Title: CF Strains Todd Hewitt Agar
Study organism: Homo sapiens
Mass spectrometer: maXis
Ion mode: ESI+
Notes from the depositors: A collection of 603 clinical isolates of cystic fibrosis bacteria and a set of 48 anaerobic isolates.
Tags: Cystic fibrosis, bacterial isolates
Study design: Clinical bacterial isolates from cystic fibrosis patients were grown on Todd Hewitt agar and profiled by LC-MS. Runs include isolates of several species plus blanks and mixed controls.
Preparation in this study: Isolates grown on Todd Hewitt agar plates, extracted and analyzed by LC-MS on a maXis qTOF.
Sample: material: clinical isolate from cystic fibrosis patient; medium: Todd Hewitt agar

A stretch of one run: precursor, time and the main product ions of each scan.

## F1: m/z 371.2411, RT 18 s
strong (>30%): 118.088 195.114 254.162
medium (5-30%): 125.073 140.068 167.118 191.076 194.022 194.129 196.115 255.163 257.100 258.104
weak (<5%): 69.988 102.057 112.080 119.089 119.867 120.094 122.100 138.055 161.856 162.047 166.920 167.962 195.038 195.250 196.805 202.170 214.008 217.086 220.109 237.135 238.140 242.148 301.189

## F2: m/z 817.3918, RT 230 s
strong (>30%): 229.158 244.129 326.210 428.210 491.235 559.341 629.250 727.214 728.217 729.228 768.403 768.889 808.495 814.453 815.456 817.393
medium (5-30%): 86.098 114.094 147.078 228.136 244.169 274.317 343.196 344.233 360.190 436.251 439.300 471.221 490.263 523.250 620.285 630.251 652.408 659.328 697.283 813.475

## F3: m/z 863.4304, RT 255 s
strong (>30%): 326.173 548.272 863.432
medium (5-30%): 92.112 120.081 169.099 215.140 223.103 227.105 229.156 230.114 244.132 245.130 298.152 316.164 328.174 370.201 385.171 397.210 429.216 474.253 542.259 543.297 549.280 570.289 613.339 615.341 641.328 642.338 695.346 696.335 699.775 742.319 788.405 792.394 861.429

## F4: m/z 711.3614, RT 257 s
strong (>30%): 244.133 428.216 429.224 709.366
medium (5-30%): 116.071 120.080 147.078 212.142 215.139 217.121 229.157 230.115 245.110 245.130 295.182 313.152 323.174 326.196 331.164 344.168 377.228 403.758 411.191 413.285 430.219 437.231 440.247 557.259 568.293 578.297 617.343 662.338 698.383 698.432 699.398 706.327

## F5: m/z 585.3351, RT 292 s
strong (>30%): 200.140 228.134 229.136 473.275
medium (5-30%): 79.899 84.046 88.950 102.053 126.056 140.085 155.062 167.098 170.055 216.951 222.133 226.159 271.142 279.162 288.161 306.191 325.231 354.735 361.196 368.208 384.879 422.245 433.241 445.261 478.258 495.273 514.942 515.312 517.300 520.266 528.300 560.279

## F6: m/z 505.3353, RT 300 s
strong (>30%): 505.336
medium (5-30%): 81.961 104.053 104.113 114.090 125.076 126.056 130.065 136.119 188.075 226.152 227.098 231.130 232.126 239.030 242.947 254.156 257.986 264.968 268.123 289.008 290.975 302.965 309.110 313.160 320.993 345.166 369.701 375.241 376.142 399.202 416.281 427.949 455.224 472.322 492.135

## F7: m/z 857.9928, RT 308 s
strong (>30%): 473.278
medium (5-30%): 175.035 187.034 245.120 273.037 326.156 342.178 344.184 366.226 376.228 405.209 413.785 470.651 474.276 475.288 522.034 529.062 551.307 572.344 573.344 575.011 590.376 620.792 623.311 624.378 633.932 638.374 652.713 652.769 665.138 679.944 684.155 752.296 757.753 765.978 814.370

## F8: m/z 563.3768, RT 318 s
strong (>30%): 563.376
medium (5-30%): 106.047 107.968 120.080 135.003 136.925 175.059 185.131 224.166 227.104 229.150 235.140 242.077 262.060 270.106 279.012 279.151 307.978 308.199 318.849 320.911 326.164 345.033 358.902 399.166 407.245 407.433 408.088 411.000 421.195 429.212 433.018 447.285 449.268 463.032 559.375

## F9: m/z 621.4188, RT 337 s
strong (>30%): 621.417
medium (5-30%): 99.989 115.037 131.985 136.079 169.136 227.077 232.886 274.975 284.269 286.974 298.201 302.200 302.847 308.959 333.946 344.107 345.144 354.263 373.364 424.292 426.367 429.039 432.906 438.824 443.463 446.793 468.730 497.082 509.790 525.123 526.276 531.045 543.160 555.751 619.399

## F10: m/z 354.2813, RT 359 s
strong (>30%): 233.192 234.191
medium (5-30%): 105.069 113.033 131.000 132.008 133.063 140.069 145.008 149.015 158.921 160.909 163.113 176.126 177.048 177.127 188.026 190.959 202.121 217.177 218.159 219.017 224.086 225.150 233.251 234.221 259.173 263.156 273.090 280.109 316.196 334.321 342.174

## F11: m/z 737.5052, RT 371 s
strong (>30%): 437.193 737.500
medium (5-30%): 50.907 84.083 121.936 132.099 135.024 165.066 187.026 207.153 218.153 242.185 257.020 277.030 300.158 316.174 326.972 332.165 344.166 375.167 415.040 438.193 439.191 449.938 480.292 492.047 519.341 551.518 575.212 575.913 581.019 644.038 651.374 673.161 733.539 734.454

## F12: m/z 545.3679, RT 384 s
strong (>30%): 545.366
medium (5-30%): 100.076 109.105 129.107 130.998 135.005 160.886 184.156 187.154 197.126 204.128 204.998 213.074 215.134 240.949 253.950 272.919 299.188 305.031 316.960 324.879 339.055 357.225 358.869 370.412 384.992 431.468 434.103 468.291 493.203 493.243 503.323 513.329 523.481 538.791 542.207

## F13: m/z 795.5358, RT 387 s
strong (>30%): 176.131 176.989 300.982 401.007 408.012 451.149 460.218 465.058 466.890 473.183 473.304 482.220 509.898 511.133 514.857 516.238 533.003 551.224 552.981 567.113 568.941 574.093 586.139 595.004 606.640 612.987 649.098 689.000 689.084 701.144 702.987 715.114 720.958 774.620 775.035 791.592

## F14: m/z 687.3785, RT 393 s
strong (>30%): 409.189
medium (5-30%): 95.083 173.003 223.869 255.013 277.109 286.008 317.136 323.162 327.198 335.156 336.158 353.126 353.162 353.250 357.180 365.029 375.052 390.272 403.020 407.149 408.313 410.110 410.197 411.197 413.188 413.251 491.056 540.126 575.260 579.171 595.333 612.081 617.321 640.290 685.435

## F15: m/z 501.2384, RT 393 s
strong (>30%): 317.145 335.153 353.162 409.191
medium (5-30%): 113.064 121.095 150.090 151.005 160.035 195.002 224.098 246.083 251.091 271.090 275.134 301.182 306.772 318.149 323.154 335.223 336.153 336.297 338.148 338.177 339.147 339.172 342.369 343.167 354.165 354.215 358.176 367.003 408.493 410.191 412.735 497.278

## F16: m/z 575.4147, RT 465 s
strong (>30%): 575.421
medium (5-30%): 127.148 135.006 136.077 192.943 194.049 200.135 210.045 223.914 227.027 227.129 240.139 255.067 264.122 297.235 315.007 321.076 347.921 349.915 357.151 368.361 371.194 386.355 397.386 402.267 405.219 440.414 451.982 464.964 533.458 565.775 565.931 571.568 572.514 573.308 573.356

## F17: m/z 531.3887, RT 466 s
strong (>30%): 531.386
medium (5-30%): 115.041 132.992 147.996 155.001 174.961 177.127 179.109 190.012 195.088 225.158 230.164 238.247 239.101 248.998 267.209 275.163 277.732 286.957 293.173 299.260 328.001 346.123 348.929 349.014 365.185 390.236 394.086 399.182 438.845 445.374 452.949 468.209 487.327 503.133 524.309

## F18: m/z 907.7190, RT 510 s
strong (>30%): 465.355
medium (5-30%): 140.078 182.960 203.124 242.284 312.046 322.969 327.066 339.707 349.018 382.084 459.974 461.767 465.420 466.359 467.358 468.778 512.293 519.250 685.576 718.078 770.194
weak (<5%): 134.101 209.135 246.973 341.263 343.333 344.203 429.097 444.385 450.934 486.941 521.954 741.026 754.283 837.123

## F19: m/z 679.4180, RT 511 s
strong (>30%): 679.418
medium (5-30%): 80.954 129.132 184.071 215.084 260.939 319.268 323.194 345.207 353.258 379.257 417.174 426.244 434.973 463.101 491.333 494.975 495.263 496.285 509.467 549.112 551.336 551.406 552.327 553.336 607.401 608.394 609.400 624.876 626.288 663.453 664.445 664.514 665.453 677.412 677.801

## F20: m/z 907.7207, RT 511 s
strong (>30%): 465.357 466.363
medium (5-30%): 148.936 175.032 208.922 221.141 242.285 243.290 247.170 251.016 254.946 259.092 299.057 322.270 337.969 369.797 415.012 460.384 461.062 465.440 467.329 467.359 467.393 508.920 566.890 569.525 585.350 592.393 607.497 633.087 646.124 661.034 717.865 743.274 752.908 903.474

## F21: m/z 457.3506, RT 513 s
strong (>30%): 457.351
medium (5-30%): 81.073 96.922 111.084 121.100 130.053 134.998 151.115 153.125 163.108 163.151 185.120 213.118 222.906 235.128 286.988 305.236 335.085 362.183 368.349 369.128 374.710 400.924 401.283 401.409 413.261 424.772 441.319 455.462

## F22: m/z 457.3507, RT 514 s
strong (>30%): 457.350
medium (5-30%): 46.014 122.066 135.026 135.871 162.203 163.108 163.903 172.029 185.118 190.007 211.094 242.287 246.105 247.883 268.019 295.235 302.256 311.088 338.883 367.183 399.305 411.271 415.247 428.822 439.408 451.503 454.444 455.220

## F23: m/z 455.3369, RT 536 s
strong (>30%): 455.337
medium (5-30%): 80.951 133.973 145.130 184.888 195.069 216.916 289.171 326.261 327.120 330.982 339.136 383.364 403.240 424.387 439.442 447.303 453.343
weak (<5%): 307.145 339.037 339.964 353.239 354.080 354.720 357.977 358.666 427.892

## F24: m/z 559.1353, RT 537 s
strong (>30%): 301.212
medium (5-30%): 133.091 176.060 177.090 184.130 184.892 218.119 232.118 237.108 242.851 274.967 284.814 298.199 299.984 302.218 306.979 333.410 345.245 349.264 356.081 357.068 359.066 363.248 367.694 371.106 389.896 408.314 414.164 426.722 433.045 446.724 461.384 492.345 493.386 557.420 559.131

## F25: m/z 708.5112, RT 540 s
strong (>30%): 495.258 607.390 608.394 663.453
medium (5-30%): 125.134 195.002 196.866 285.948 301.203 306.157 324.808 331.296 346.782 350.163 371.163 377.296 413.261 423.189 436.783 438.255 440.200 456.256 496.266 500.506 505.312 551.339 552.338 555.306 563.516 564.521 568.401 572.489 577.525 589.474 609.409 645.053

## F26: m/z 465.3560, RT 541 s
strong (>30%): 465.355
medium (5-30%): 58.061 86.862 162.054 190.120 233.144 237.111 244.841 247.164 259.135 264.163 265.176 283.999 311.309 349.052 419.113 429.292
weak (<5%): 125.098 134.104 147.081 155.147 197.146 202.111 223.126 247.210 251.858 264.199 283.818 285.166 306.202 328.315 351.187 353.220 368.350 387.024 430.928

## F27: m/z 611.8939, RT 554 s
strong (>30%): 52.906 115.077 133.089 157.121 159.061 162.051 177.116 233.175 242.838 255.127 270.099 280.149 290.210 308.153 309.135 313.206 319.206 354.263 376.444 401.736 425.720 429.283 435.894 451.327 481.295 508.208 512.406 541.365 573.341 591.378 595.465 608.007 609.327 609.385 610.353 611.891

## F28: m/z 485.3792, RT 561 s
strong (>30%): 485.383
medium (5-30%): 90.978 105.071 127.017 149.132 184.898 234.972 237.018 249.117 255.070 281.154 285.807 349.360 358.842 369.334 371.162 371.266 379.884 445.249 446.197 469.466 482.110 482.468 483.805

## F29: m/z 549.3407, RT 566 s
strong (>30%): 135.065 140.085 183.067 184.886 185.078 205.089 225.079 227.084 242.844 283.259 296.895 319.197 325.095 437.213 439.222 491.333 549.337
medium (5-30%): 95.086 121.064 139.075 157.064 160.871 161.129 168.072 186.082 197.084 244.126 266.063 303.131 326.096 376.177 379.206 429.291 435.243 477.386 546.432

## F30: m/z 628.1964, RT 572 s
strong (>30%): 223.064 285.013 355.073 359.034 371.099 372.102
medium (5-30%): 87.044 166.080 186.125 200.121 201.091 203.134 207.033 224.066 243.765 284.166 298.079 299.065 319.207 344.170 356.068 357.067 368.780 373.104 400.995 417.299 429.087 429.826 431.085 445.117 447.114 483.272 569.439 611.478 620.624 626.432

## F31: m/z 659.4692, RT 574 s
strong (>30%): 439.207 495.266 551.331
medium (5-30%): 86.113 115.077 193.083 197.078 247.194 257.077 281.141 303.907 319.019 325.156 327.080 329.103 329.291 330.154 335.219 363.164 397.238 418.075 439.258 440.200 460.247 496.259 542.373 550.622 552.334 589.353 607.387 655.424 656.508 656.610 657.186 657.953 659.472

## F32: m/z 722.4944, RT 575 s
strong (>30%): 685.436
medium (5-30%): 495.272 551.326 607.390 608.395 663.451 664.461 685.523 686.440
weak (<5%): 99.045 137.824 175.137 222.150 256.758 321.214 366.151 424.236 424.268 439.190 496.275 498.032 553.328 564.776 585.042 591.382 607.477 609.403 633.122 634.989 663.177 684.410 685.349 685.635 686.008 697.787 715.964

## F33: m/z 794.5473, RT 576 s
strong (>30%): 551.326 607.392 608.396 663.456 664.454
medium (5-30%): 89.060 109.011 132.099 132.127 135.121 136.061 200.121 233.166 234.221 248.998 332.176 332.977 333.184 353.235 371.297 401.334 410.731 439.225 440.221 442.962 477.382 495.267 542.045 552.338 553.328 575.938 587.444 609.403 612.471 665.455 666.464

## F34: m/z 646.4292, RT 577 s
strong (>30%): 646.430
medium (5-30%): 207.139 234.150 262.145 280.155 296.149 312.140 362.161 391.211 474.289 475.285 534.303 535.312 586.403 587.420 644.423
weak (<5%): 95.087 121.069 184.888 187.076 188.151 208.138 216.065 216.135 224.869 233.163 249.120 263.130 276.117 316.228 331.195 378.254 403.215 433.486 478.268 549.489

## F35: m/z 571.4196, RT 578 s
strong (>30%): 571.418
medium (5-30%): 110.108 122.103 127.053 133.084 145.089 149.055 162.046 176.065 181.080 182.079 184.094 188.107 199.132 230.155 285.149 286.157 295.869 300.813 302.806 342.777 347.786 377.211 393.195 402.330 403.211 407.313 429.291 433.370 452.971 481.386 485.394 505.665 561.003 569.406 569.501

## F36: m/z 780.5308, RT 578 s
strong (>30%): 122.099 551.336 663.458 664.454
medium (5-30%): 105.074 116.090 118.086 124.086 135.005 147.122 233.178 258.172 264.118 284.817 285.810 322.819 359.200 363.114 387.238 390.248 440.194 494.352 495.267 505.352 551.056 552.336 594.626 607.399 608.393 609.396 640.305 665.460 668.158 676.430 705.113 777.499

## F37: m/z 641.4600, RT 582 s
strong (>30%): 216.137 234.151 262.145 280.154 298.164 477.320 586.408 639.425 641.451
medium (5-30%): 176.073 182.047 190.159 206.156 208.144 221.108 221.142 235.164 244.133 245.142 258.318 280.009 282.890 302.206 307.142 337.169 361.710 389.198 391.309 410.312 417.299 441.202 472.260 478.336 530.357 534.297 579.423

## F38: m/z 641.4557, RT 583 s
strong (>30%): 184.890 260.130 298.163 477.319 641.450
medium (5-30%): 98.060 137.132 153.054 158.963 171.029 171.068 192.071 216.103 217.124 223.096 223.179 233.133 249.117 261.298 280.156 283.258 302.206 317.193 335.200 336.205 336.265 342.770 412.235 478.320 479.321 506.049 509.086 534.587 584.522 608.526 617.420

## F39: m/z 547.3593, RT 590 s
strong (>30%): 157.084 413.267 414.271
medium (5-30%): 66.988 96.906 105.069 118.947 119.082 135.132 161.964 168.088 171.008 175.040 175.103 177.089 184.890 189.016 191.181 193.080 203.053 205.191 244.843 251.141 262.160 287.165 301.141 301.188 302.141 331.234 412.217 413.319 418.318 431.275 435.237 544.410 545.515

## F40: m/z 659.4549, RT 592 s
strong (>30%): 465.341 495.265 495.325 551.332 607.386 659.457
medium (5-30%): 87.045 137.061 140.066 166.940 171.096 175.132 182.892 203.963 205.128 247.147 258.880 264.007 265.109 281.137 292.158 293.153 335.197 354.209 364.113 413.265 439.200 465.879 491.181 514.404 538.372 577.463 599.437 600.435 601.327 608.399
